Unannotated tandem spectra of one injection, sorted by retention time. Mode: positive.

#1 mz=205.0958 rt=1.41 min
m/z 115.052   37 / 117.058   22 / 118.065   100 / 130.065   43 / 132.078   21 / 142.060   27 / 143.068   56 / 144.076   17 / 146.056   17 / 170.056   21

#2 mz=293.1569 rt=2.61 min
m/z 105.033   11 / 116.069   21 / 118.070   11 / 119.049   24 / 120.084   12 / 127.084   11 / 147.044   100 / 148.046   23 / 179.060   11 / 254.093   12

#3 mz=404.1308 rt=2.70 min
m/z 97.028   21 / 129.098   31 / 135.047   16 / 136.060   100 / 137.063   16 / 140.091   14 / 166.034   14 / 167.084   14 / 176.123   15 / 253.095   14

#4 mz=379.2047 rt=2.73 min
m/z 114.092   100 / 120.078   21 / 147.056   14 / 166.091   14 / 173.093   14 / 187.086   14 / 198.113   21 / 239.119   24 / 253.089   21 / 295.062   14

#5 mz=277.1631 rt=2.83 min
m/z 97.076   8 / 119.047   22 / 131.127   12 / 142.051   8 / 147.043   100 / 148.048   14 / 148.999   9 / 155.152   8 / 174.033   8 / 187.081   8

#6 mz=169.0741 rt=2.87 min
m/z 89.037   7 / 98.097   6 / 115.053   61 / 129.042   7 / 141.058   12 / 142.065   18 / 155.063   7 / 166.046   6 / 167.004   7 / 169.074   100

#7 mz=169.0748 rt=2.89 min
m/z 102.965   9 / 113.036   11 / 115.053   79 / 116.051   19 / 118.120   11 / 133.081   11 / 140.047   21 / 141.056   14 / 142.062   11 / 169.074   100

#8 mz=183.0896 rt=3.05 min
m/z 101.950   19 / 115.053   100 / 116.057   19 / 140.049   14 / 141.051   18 / 142.063   23 / 154.075   14 / 155.079   13 / 168.065   20 / 183.090   48

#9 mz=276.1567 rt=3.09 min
m/z 114.099   54 / 131.127   59 / 157.106   38 / 191.083   36 / 207.074   48 / 235.074   38 / 237.088   69 / 263.069   65 / 265.082   100 / 266.090   33

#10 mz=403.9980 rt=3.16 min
m/z 169.978   26 / 174.992   29 / 176.990   30 / 197.982   27 / 265.956   55 / 281.971   28 / 331.995   23 / 359.001   100 / 360.006   55 / 362.005   49

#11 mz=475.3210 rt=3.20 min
m/z 116.069   22 / 120.079   19 / 184.047   14 / 208.039   12 / 208.109   14 / 212.936   14 / 227.088   12 / 264.137   12 / 425.973   13 / 475.324   100

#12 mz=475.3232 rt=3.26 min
m/z 120.080   11 / 136.085   7 / 165.099   7 / 202.045   7 / 304.099   9 / 353.196   7 / 377.071   8 / 383.236   8 / 444.735   7 / 475.325   100

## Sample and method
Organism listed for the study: Bacteria
Mass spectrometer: maXis
Study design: Bacterial isolates from cystic fibrosis sputum were grown on artificial sputum medium or ISP2 medium and profiled by LC-MS/MS. The design allows comparing the same kind of isolates across the two media.
Health: cystic fibrosis
Medium: ISP2
Material: bacterial culture
Method: maXis LC-MS/MS
Project: CF sputum bacterial isolates
